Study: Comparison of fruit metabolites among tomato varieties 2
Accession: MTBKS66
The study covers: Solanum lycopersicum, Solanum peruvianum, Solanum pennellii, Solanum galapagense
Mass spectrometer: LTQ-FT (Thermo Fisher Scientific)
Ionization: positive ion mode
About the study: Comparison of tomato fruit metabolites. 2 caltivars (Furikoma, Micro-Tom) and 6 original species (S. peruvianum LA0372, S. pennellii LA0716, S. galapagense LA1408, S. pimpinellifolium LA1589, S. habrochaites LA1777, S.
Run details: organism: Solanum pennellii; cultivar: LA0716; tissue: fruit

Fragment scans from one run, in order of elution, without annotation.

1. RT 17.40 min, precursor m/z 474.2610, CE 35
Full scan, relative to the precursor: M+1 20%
peaks <- data.frame(mz = c(165.1957, 222.0943, 236.0822, 293.2804, 456.2308, 457.2222),
  intensity = c(8.5, 100.0, 6.4, 4.1, 8.6, 25.3))

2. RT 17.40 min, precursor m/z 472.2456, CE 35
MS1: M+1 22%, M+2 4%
peaks <- data.frame(mz = c(222.1870, 293.2132, 310.1795, 373.2575, 383.1835, 397.2491, 401.3587, 454.2848, 455.2260, 456.2276),
  intensity = c(19.7, 4.2, 7.1, 4.1, 12.7, 11.1, 10.5, 40.6, 100.0, 9.1))

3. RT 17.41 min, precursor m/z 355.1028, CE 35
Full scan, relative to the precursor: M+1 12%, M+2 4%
peaks <- data.frame(mz = c(129.1361, 163.0804, 193.1710, 229.0923, 229.7761, 258.1678, 258.8090, 267.7954, 273.0847, 279.2304, 280.2244, 281.2092, 301.3110, 308.9000, 309.9985, 337.4063, 346.0880, 346.8610),
  intensity = c(10.7, 17.5, 8.2, 11.7, 12.2, 14.6, 38.3, 6.5, 4.0, 5.6, 21.8, 10.1, 7.6, 4.1, 9.1, 7.8, 100.0, 8.3))

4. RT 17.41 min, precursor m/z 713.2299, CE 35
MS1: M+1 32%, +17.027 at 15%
peaks <- data.frame(mz = c(323.1349, 462.9857, 473.9756, 550.9457, 571.2632, 574.3672, 584.2222, 585.3329, 598.2081, 608.2029, 615.5876, 639.4125, 668.9675, 681.8407, 694.6287, 695.4113, 697.2887, 704.7877),
  intensity = c(33.6, 31.7, 26.7, 38.9, 54.5, 22.2, 24.7, 28.7, 20.7, 24.0, 41.9, 56.8, 26.5, 20.9, 60.9, 100.0, 47.9, 25.3))

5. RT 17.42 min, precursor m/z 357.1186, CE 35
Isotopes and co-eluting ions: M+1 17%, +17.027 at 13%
peaks <- data.frame(mz = c(165.1048, 339.0740),
  intensity = c(100.0, 92.0))

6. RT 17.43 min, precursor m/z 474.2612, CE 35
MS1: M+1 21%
peaks <- data.frame(mz = c(165.1844, 222.1053, 236.2161, 253.2136, 293.2700, 456.3261, 457.2995),
  intensity = c(8.4, 100.0, 6.9, 3.0, 3.1, 9.9, 21.6))

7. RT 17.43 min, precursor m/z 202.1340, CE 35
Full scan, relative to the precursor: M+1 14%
peaks <- data.frame(mz = c(142.1764, 155.9715, 157.9909, 160.0584, 167.0611, 174.0599, 175.1030, 184.1660),
  intensity = c(19.9, 9.1, 4.3, 45.2, 100.0, 14.9, 15.2, 15.9))

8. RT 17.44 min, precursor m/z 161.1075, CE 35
peaks <- data.frame(mz = c(144.1354),
  intensity = c(100.0))

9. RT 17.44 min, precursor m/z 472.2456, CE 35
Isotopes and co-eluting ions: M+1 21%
peaks <- data.frame(mz = c(222.2611, 293.1126, 310.3646, 373.2698, 383.1777, 384.1734, 397.1886, 401.2267, 407.9573, 454.2882, 455.2557, 456.3698),
  intensity = c(13.1, 3.4, 5.4, 5.3, 13.6, 3.3, 9.9, 9.9, 5.8, 43.2, 100.0, 6.2))

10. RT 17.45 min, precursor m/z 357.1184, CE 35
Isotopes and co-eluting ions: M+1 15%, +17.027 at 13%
peaks <- data.frame(mz = c(165.0557, 339.1059),
  intensity = c(97.8, 100.0))

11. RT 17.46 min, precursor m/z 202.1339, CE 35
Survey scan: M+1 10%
peaks <- data.frame(mz = c(113.1047, 130.1408, 132.1095, 145.1821, 146.0337, 150.1607, 159.1616, 160.1689, 161.1244, 166.2089, 174.0641, 175.1140, 184.1898, 185.1331),
  intensity = c(5.5, 18.7, 10.4, 3.1, 4.6, 13.7, 22.8, 100.0, 7.2, 3.8, 52.1, 26.3, 26.0, 30.6))

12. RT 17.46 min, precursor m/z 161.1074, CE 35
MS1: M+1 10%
peaks <- data.frame(mz = c(144.0732),
  intensity = c(100.0))

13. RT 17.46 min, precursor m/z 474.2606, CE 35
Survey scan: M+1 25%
peaks <- data.frame(mz = c(165.1271, 222.0846, 236.2248, 293.2904, 310.2618, 456.2360, 457.2354),
  intensity = c(8.6, 100.0, 7.2, 3.8, 3.3, 8.9, 20.8))

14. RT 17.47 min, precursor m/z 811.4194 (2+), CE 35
peaks <- data.frame(mz = c(666.2329, 680.2256, 680.9720, 722.8223, 728.3995, 736.4493, 737.1437, 788.3203, 789.1657, 793.5942, 802.1992, 995.4583, 1065.4944, 1066.4833, 1164.5891, 1165.5342, 1166.5374, 1222.4956),
  intensity = c(14.8, 40.6, 19.4, 10.8, 3.5, 26.5, 100.0, 21.5, 7.5, 10.7, 5.0, 4.2, 5.4, 6.6, 9.4, 17.6, 4.5, 8.6))

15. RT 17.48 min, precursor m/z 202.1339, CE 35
peaks <- data.frame(mz = c(129.8924, 131.0978, 131.9896, 133.1339, 137.9831, 142.0875, 150.1841, 156.2003, 158.1171, 158.9389, 161.0901, 166.1074, 167.2008, 167.9355, 173.9779, 175.1093, 181.1409, 184.1870),
  intensity = c(13.5, 25.5, 6.0, 4.3, 6.7, 10.1, 3.2, 3.5, 3.8, 8.1, 7.9, 10.6, 100.0, 3.7, 34.5, 25.5, 6.0, 16.8))

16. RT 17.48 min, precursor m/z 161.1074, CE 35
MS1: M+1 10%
peaks <- data.frame(mz = c(144.1234),
  intensity = c(100.0))

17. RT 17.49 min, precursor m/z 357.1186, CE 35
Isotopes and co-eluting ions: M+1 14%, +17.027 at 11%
peaks <- data.frame(mz = c(165.1620, 339.0729, 347.8358),
  intensity = c(94.8, 100.0, 4.6))

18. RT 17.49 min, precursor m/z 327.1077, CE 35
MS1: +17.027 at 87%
peaks <- data.frame(mz = c(133.1599, 152.1664, 163.1837, 165.0973, 175.0823, 177.0491, 215.2072, 229.0117, 239.2781, 250.9941, 267.2834, 281.1929, 283.0209, 283.9980, 291.1683, 298.9962, 309.1489, 318.3814),
  intensity = c(12.7, 5.3, 5.2, 7.5, 30.6, 20.5, 8.9, 6.7, 5.0, 100.0, 5.8, 6.0, 15.0, 31.8, 4.9, 8.3, 31.6, 33.1))

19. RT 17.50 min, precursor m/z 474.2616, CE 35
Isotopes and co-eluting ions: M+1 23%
peaks <- data.frame(mz = c(165.1321, 222.1059, 236.1879, 293.2286, 456.4047, 457.2777),
  intensity = c(10.5, 100.0, 7.3, 4.4, 10.8, 24.1))

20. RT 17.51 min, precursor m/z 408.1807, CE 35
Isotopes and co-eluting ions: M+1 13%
peaks <- data.frame(mz = c(162.0533, 262.0840, 279.1458, 333.1804, 390.1519),
  intensity = c(13.2, 30.0, 100.0, 7.0, 3.5))

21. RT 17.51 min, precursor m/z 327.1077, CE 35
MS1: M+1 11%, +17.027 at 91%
peaks <- data.frame(mz = c(99.0779, 133.1053, 151.0350, 165.1626, 175.0396, 177.0527, 215.1184, 233.1537, 250.9852, 257.1428, 270.3169, 281.0232, 283.1789, 284.0795, 300.9349, 308.7806, 317.8495, 318.8239),
  intensity = c(9.7, 12.6, 4.8, 4.9, 22.1, 4.2, 10.6, 5.7, 100.0, 4.7, 13.0, 11.7, 13.3, 23.4, 5.7, 20.2, 15.6, 8.7))

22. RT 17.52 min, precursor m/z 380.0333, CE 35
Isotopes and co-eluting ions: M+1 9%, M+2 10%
peaks <- data.frame(mz = c(311.9268),
  intensity = c(100.0))

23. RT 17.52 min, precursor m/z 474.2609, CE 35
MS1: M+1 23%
peaks <- data.frame(mz = c(222.1008, 236.1152, 293.1506, 456.2296, 457.1906),
  intensity = c(100.0, 6.9, 3.5, 9.1, 22.2))

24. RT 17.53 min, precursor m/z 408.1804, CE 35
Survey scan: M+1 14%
peaks <- data.frame(mz = c(162.0555, 262.1952, 279.0869, 333.1689),
  intensity = c(11.5, 30.0, 100.0, 5.5))

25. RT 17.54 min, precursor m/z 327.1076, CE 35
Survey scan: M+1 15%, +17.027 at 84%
peaks <- data.frame(mz = c(133.0938, 165.0530, 175.0661, 215.0154, 229.2499, 233.0782, 239.2643, 250.9830, 255.0503, 270.2421, 281.0379, 282.9388, 284.1215, 291.1896, 299.2043, 303.6806, 309.2052, 317.8690),
  intensity = c(14.1, 8.4, 36.0, 13.2, 6.0, 11.4, 7.9, 100.0, 5.8, 6.5, 6.2, 12.3, 30.4, 8.2, 8.9, 6.7, 27.0, 30.7))

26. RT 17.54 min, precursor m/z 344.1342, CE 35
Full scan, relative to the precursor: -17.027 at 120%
peaks <- data.frame(mz = c(147.0586, 165.1201, 180.1452, 182.0377, 308.3676, 309.0442, 326.2072, 327.1562),
  intensity = c(70.7, 100.0, 9.7, 9.2, 3.6, 13.2, 3.3, 3.2))

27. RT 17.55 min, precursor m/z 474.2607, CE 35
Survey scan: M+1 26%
peaks <- data.frame(mz = c(165.1103, 222.1676, 236.2615, 456.3027, 457.2751),
  intensity = c(10.7, 100.0, 6.9, 9.2, 19.5))

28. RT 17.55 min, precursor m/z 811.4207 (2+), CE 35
peaks <- data.frame(mz = c(666.3531, 680.2670, 680.9742, 723.0117, 728.0112, 736.9525, 737.9212, 788.4930, 793.5945, 995.4429, 1065.4058, 1066.4551, 1164.5127, 1165.5317, 1166.5653, 1222.5793),
  intensity = c(16.4, 43.8, 8.0, 9.3, 6.5, 100.0, 6.6, 19.4, 7.3, 3.4, 3.0, 7.5, 7.4, 15.1, 4.9, 7.0))

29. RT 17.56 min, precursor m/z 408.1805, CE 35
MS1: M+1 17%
peaks <- data.frame(mz = c(161.9983, 261.3279, 262.0890, 279.0806, 333.2180),
  intensity = c(10.7, 9.5, 28.6, 100.0, 7.4))

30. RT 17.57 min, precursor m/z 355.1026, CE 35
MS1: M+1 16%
peaks <- data.frame(mz = c(145.0395, 163.0368, 345.8016),
  intensity = c(3.6, 100.0, 3.2))

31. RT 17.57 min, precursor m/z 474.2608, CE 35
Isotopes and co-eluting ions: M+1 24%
peaks <- data.frame(mz = c(165.0988, 222.1042, 236.2679, 456.1626, 457.2074, 465.2927),
  intensity = c(10.8, 100.0, 8.5, 8.3, 22.1, 4.1))

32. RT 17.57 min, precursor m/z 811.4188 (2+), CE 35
peaks <- data.frame(mz = c(666.2512, 680.3803, 723.1541, 736.9453, 737.9439, 788.3661, 789.1190, 793.7281, 995.4021, 1066.5184, 1164.5724, 1165.5547, 1166.5844, 1222.6067),
  intensity = c(8.7, 50.6, 8.6, 100.0, 3.3, 11.2, 3.5, 8.5, 3.5, 6.3, 5.0, 15.8, 3.8, 8.0))

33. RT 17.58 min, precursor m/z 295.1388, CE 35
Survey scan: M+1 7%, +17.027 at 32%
peaks <- data.frame(mz = c(134.0620, 136.1573, 145.0366, 163.0306, 194.9486, 231.1441, 242.3032, 249.0325, 250.1284, 259.1002, 263.2292, 264.2074, 276.2435, 277.0616, 278.0357, 286.0764, 286.7513, 289.0152),
  intensity = c(9.9, 16.1, 10.7, 21.6, 9.8, 84.8, 24.7, 100.0, 16.9, 12.2, 11.5, 36.6, 11.0, 28.8, 11.4, 10.7, 15.8, 16.2))

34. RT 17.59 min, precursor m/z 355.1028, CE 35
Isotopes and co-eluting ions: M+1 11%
peaks <- data.frame(mz = c(145.1528, 163.0795),
  intensity = c(4.7, 100.0))

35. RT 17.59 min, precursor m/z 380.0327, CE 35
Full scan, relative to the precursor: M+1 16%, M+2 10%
peaks <- data.frame(mz = c(311.9260),
  intensity = c(100.0))

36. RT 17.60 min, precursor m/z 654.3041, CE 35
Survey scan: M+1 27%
peaks <- data.frame(mz = c(222.2416, 293.1551, 309.1035, 327.1839, 384.2203, 398.2968, 402.2173, 415.2224, 416.2408, 433.2131, 473.2314, 474.3018, 490.2720, 500.3726, 619.4802, 636.3039, 637.3046),
  intensity = c(95.1, 5.0, 3.1, 9.2, 5.0, 7.3, 54.2, 7.0, 21.0, 48.3, 4.2, 4.3, 10.6, 8.9, 3.7, 100.0, 66.7))

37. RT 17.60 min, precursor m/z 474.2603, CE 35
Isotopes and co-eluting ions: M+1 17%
peaks <- data.frame(mz = c(165.1769, 222.1288, 236.1918, 293.2258, 456.2297, 457.2442),
  intensity = c(9.3, 100.0, 7.5, 3.5, 8.8, 22.3))

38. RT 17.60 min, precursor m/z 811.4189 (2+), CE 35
peaks <- data.frame(mz = c(666.3829, 679.9048, 680.6564, 722.8094, 723.4398, 736.8260, 737.5730, 788.5275, 793.2923, 793.9547, 802.2274, 1065.5363, 1066.5479, 1164.5480, 1165.5068, 1166.5671, 1221.6195, 1222.5895),
  intensity = c(14.9, 14.0, 48.7, 11.8, 6.2, 100.0, 25.5, 20.9, 5.8, 9.2, 3.6, 5.8, 6.1, 8.4, 19.4, 6.2, 3.7, 8.1))

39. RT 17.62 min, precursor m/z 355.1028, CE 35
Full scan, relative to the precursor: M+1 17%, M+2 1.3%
peaks <- data.frame(mz = c(145.0432, 163.0710),
  intensity = c(3.5, 100.0))

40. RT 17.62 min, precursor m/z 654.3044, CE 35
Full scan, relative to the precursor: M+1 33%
peaks <- data.frame(mz = c(222.2132, 293.3377, 327.0331, 384.3151, 398.3036, 402.1681, 416.2619, 433.2795, 473.3267, 474.2691, 490.3359, 500.3507, 636.2733, 637.3350),
  intensity = c(48.3, 3.3, 6.3, 5.6, 4.9, 100.0, 15.5, 29.7, 5.8, 4.7, 4.4, 7.4, 61.5, 51.5))

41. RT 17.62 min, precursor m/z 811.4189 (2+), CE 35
peaks <- data.frame(mz = c(666.4661, 680.2410, 680.9960, 723.0224, 728.5544, 736.7985, 737.4548, 788.3317, 789.0287, 793.6304, 994.5073, 1065.4532, 1066.4866, 1164.6245, 1165.5533, 1166.4524, 1221.4657, 1222.5129),
  intensity = c(13.4, 54.3, 15.2, 16.9, 4.2, 100.0, 33.0, 19.7, 9.2, 12.3, 3.5, 4.3, 8.1, 9.5, 16.1, 6.0, 3.7, 8.5))

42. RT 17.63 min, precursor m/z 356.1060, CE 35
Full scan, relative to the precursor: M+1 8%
peaks <- data.frame(mz = c(145.1166, 163.0407, 164.0796, 347.2449),
  intensity = c(4.9, 76.4, 100.0, 3.3))

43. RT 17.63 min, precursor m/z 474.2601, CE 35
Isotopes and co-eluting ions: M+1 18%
peaks <- data.frame(mz = c(165.1270, 222.0966, 236.2414, 293.2917, 310.3492, 456.3195, 457.2728),
  intensity = c(9.5, 100.0, 8.6, 3.5, 3.8, 9.1, 22.1))

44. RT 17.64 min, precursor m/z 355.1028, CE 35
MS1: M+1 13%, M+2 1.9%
peaks <- data.frame(mz = c(145.1547, 163.0654),
  intensity = c(3.5, 100.0))

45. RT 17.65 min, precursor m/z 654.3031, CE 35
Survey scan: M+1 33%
peaks <- data.frame(mz = c(222.2333, 327.2072, 384.2531, 402.1717, 416.1849, 433.2332, 473.3264, 500.3059, 636.3154, 637.3215),
  intensity = c(19.6, 3.7, 8.7, 100.0, 4.4, 8.4, 5.5, 3.4, 31.9, 27.7))

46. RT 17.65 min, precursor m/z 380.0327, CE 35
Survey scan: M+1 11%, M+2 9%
peaks <- data.frame(mz = c(311.9136),
  intensity = c(100.0))

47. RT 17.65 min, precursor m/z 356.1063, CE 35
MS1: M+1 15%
peaks <- data.frame(mz = c(145.0330, 146.1737, 163.0596, 164.1592, 347.0779),
  intensity = c(4.2, 3.8, 91.9, 100.0, 4.2))

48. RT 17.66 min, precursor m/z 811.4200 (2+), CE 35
peaks <- data.frame(mz = c(666.2311, 666.9771, 680.2372, 680.9582, 722.7320, 723.5180, 728.5510, 736.7664, 737.4456, 788.4532, 793.3688, 794.0685, 994.5525, 1066.5117, 1164.6199, 1165.5728, 1166.5730, 1222.4556),
  intensity = c(15.4, 5.1, 57.6, 12.9, 12.4, 4.4, 4.2, 100.0, 31.4, 27.8, 5.6, 9.2, 4.1, 6.7, 10.1, 16.9, 6.2, 7.2))

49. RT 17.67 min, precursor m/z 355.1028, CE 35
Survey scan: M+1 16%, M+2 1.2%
peaks <- data.frame(mz = c(145.1412, 163.0504),
  intensity = c(3.4, 100.0))

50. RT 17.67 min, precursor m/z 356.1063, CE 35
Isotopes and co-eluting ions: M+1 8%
peaks <- data.frame(mz = c(146.0008, 163.0303, 164.0615),
  intensity = c(3.1, 68.5, 100.0))

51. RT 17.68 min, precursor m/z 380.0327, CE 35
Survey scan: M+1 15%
peaks <- data.frame(mz = c(311.9541),
  intensity = c(100.0))

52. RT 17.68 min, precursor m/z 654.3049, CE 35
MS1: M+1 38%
peaks <- data.frame(mz = c(222.2108, 327.0758, 384.2316, 402.1774, 473.1317, 636.3217, 637.2427),
  intensity = c(6.3, 3.8, 9.8, 100.0, 4.9, 24.1, 19.2))

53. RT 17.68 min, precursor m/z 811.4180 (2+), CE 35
peaks <- data.frame(mz = c(666.2582, 667.0044, 679.8220, 680.4706, 722.7977, 723.5281, 728.1778, 736.3301, 737.0020, 737.9670, 788.4862, 793.2379, 794.1240, 1066.5066, 1164.5343, 1165.5769, 1166.5397, 1222.6078),
  intensity = c(10.5, 3.6, 8.2, 47.4, 10.5, 4.6, 6.0, 12.4, 100.0, 4.6, 19.4, 3.6, 6.6, 5.0, 6.9, 17.0, 5.1, 6.6))

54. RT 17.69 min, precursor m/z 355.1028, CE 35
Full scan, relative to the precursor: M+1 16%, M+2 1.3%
peaks <- data.frame(mz = c(145.1283, 163.0422),
  intensity = c(3.5, 100.0))

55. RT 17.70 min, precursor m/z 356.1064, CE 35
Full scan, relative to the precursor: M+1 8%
peaks <- data.frame(mz = c(146.0382, 163.0936, 164.0706),
  intensity = c(3.7, 72.0, 100.0))

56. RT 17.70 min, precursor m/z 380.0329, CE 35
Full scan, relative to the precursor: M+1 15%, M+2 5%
peaks <- data.frame(mz = c(311.9470),
  intensity = c(100.0))

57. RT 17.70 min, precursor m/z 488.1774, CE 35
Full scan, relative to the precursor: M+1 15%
peaks <- data.frame(mz = c(144.0902, 270.1174, 288.0338, 306.0679, 470.2143),
  intensity = c(11.9, 18.3, 65.0, 100.0, 9.7))

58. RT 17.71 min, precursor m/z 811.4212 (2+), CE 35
peaks <- data.frame(mz = c(666.2108, 666.8571, 679.7881, 680.4791, 681.3972, 723.0568, 728.1168, 736.4767, 737.1091, 788.5051, 793.3392, 794.0502, 994.4106, 1066.5146, 1164.4449, 1165.5002, 1166.5476, 1222.4879),
  intensity = c(9.8, 4.2, 8.8, 50.3, 3.9, 15.5, 6.5, 27.9, 100.0, 21.1, 5.1, 6.2, 3.6, 9.6, 7.5, 17.3, 6.0, 10.2))

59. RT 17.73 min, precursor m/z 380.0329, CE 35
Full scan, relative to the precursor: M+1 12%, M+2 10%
peaks <- data.frame(mz = c(311.9384),
  intensity = c(100.0))

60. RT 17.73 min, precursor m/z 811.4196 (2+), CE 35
peaks <- data.frame(mz = c(666.3119, 680.2154, 680.9706, 722.7872, 723.4623, 728.0685, 736.7099, 737.4233, 788.5539, 793.7014, 995.4359, 1065.4329, 1066.3794, 1164.6885, 1165.5286, 1166.5210, 1222.4333, 1223.5745),
  intensity = c(14.0, 48.2, 15.7, 8.7, 4.8, 5.4, 100.0, 39.2, 26.6, 13.6, 3.4, 4.3, 7.7, 8.7, 16.5, 6.9, 7.1, 3.2))

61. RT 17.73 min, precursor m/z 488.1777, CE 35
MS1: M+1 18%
peaks <- data.frame(mz = c(144.0357, 270.1845, 287.9788, 306.1028, 470.0992),
  intensity = c(13.2, 25.0, 69.3, 100.0, 13.4))

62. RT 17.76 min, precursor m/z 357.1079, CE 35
peaks <- data.frame(mz = c(145.1159, 163.0951, 164.0730, 165.0854),
  intensity = c(4.0, 100.0, 53.6, 69.5))

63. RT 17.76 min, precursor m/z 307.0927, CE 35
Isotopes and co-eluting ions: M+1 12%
peaks <- data.frame(mz = c(192.0759, 261.0801, 289.0435),
  intensity = c(12.8, 18.2, 100.0))

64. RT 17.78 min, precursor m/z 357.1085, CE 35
peaks <- data.frame(mz = c(145.0477, 163.1099, 164.1210, 165.0925),
  intensity = c(4.3, 100.0, 54.1, 71.8))

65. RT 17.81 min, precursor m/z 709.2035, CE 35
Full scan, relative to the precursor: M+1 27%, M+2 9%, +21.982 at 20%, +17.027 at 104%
peaks <- data.frame(mz = c(325.2260, 407.1786, 471.1113, 499.0776, 516.9926, 594.7961, 690.5447, 691.2725),
  intensity = c(3.9, 14.3, 4.4, 3.9, 100.0, 3.1, 14.1, 35.0))

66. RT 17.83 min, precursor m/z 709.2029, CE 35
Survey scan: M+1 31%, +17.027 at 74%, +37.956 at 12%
peaks <- data.frame(mz = c(325.0877, 407.1587, 499.1698, 517.1319, 652.9037, 691.2192),
  intensity = c(6.4, 8.0, 4.1, 100.0, 3.7, 33.5))

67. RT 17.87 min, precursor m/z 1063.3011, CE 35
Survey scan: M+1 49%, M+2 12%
peaks <- data.frame(mz = c(469.5411, 690.4733, 721.9386, 853.4175, 865.3181, 931.5624, 981.6553, 989.5701, 1019.5695, 1045.6373),
  intensity = c(21.9, 62.5, 18.0, 46.2, 28.4, 17.6, 100.0, 47.8, 11.6, 83.4))

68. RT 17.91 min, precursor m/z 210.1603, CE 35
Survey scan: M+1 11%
peaks <- data.frame(mz = c(95.0757, 112.1304, 192.1743),
  intensity = c(82.7, 42.9, 100.0))

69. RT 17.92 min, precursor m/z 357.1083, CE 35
peaks <- data.frame(mz = c(145.1268, 163.0694, 164.0827, 165.0713, 339.2587),
  intensity = c(5.1, 100.0, 49.0, 69.2, 3.0))

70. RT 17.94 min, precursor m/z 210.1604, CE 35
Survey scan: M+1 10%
peaks <- data.frame(mz = c(95.0874, 112.0987, 192.1319),
  intensity = c(80.6, 40.8, 100.0))

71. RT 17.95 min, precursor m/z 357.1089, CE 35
peaks <- data.frame(mz = c(129.1606, 145.1308, 163.0755, 164.0885, 165.0676, 211.1784, 212.1958, 339.3002),
  intensity = c(13.2, 4.0, 100.0, 51.6, 74.4, 4.4, 6.3, 10.8))

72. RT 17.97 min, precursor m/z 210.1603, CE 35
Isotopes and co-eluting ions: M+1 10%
peaks <- data.frame(mz = c(95.0998, 112.0653, 192.0974),
  intensity = c(77.1, 40.6, 100.0))

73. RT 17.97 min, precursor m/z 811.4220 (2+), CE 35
peaks <- data.frame(mz = c(666.6175, 679.8353, 680.4688, 681.4169, 722.9438, 728.1835, 736.3315, 736.9686, 737.9125, 788.2917, 789.1008, 793.6199, 995.5352, 1066.5024, 1164.4951, 1165.4905, 1166.5181, 1222.5751),
  intensity = c(9.2, 7.3, 38.7, 4.6, 13.0, 5.1, 12.2, 100.0, 5.6, 14.7, 6.2, 10.9, 5.4, 6.9, 6.4, 17.7, 4.8, 7.5))

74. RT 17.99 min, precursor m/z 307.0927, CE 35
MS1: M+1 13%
peaks <- data.frame(mz = c(177.1394, 192.1194, 247.2188, 260.9943, 289.0512, 290.1498),
  intensity = c(7.0, 12.6, 6.4, 20.8, 100.0, 50.3))
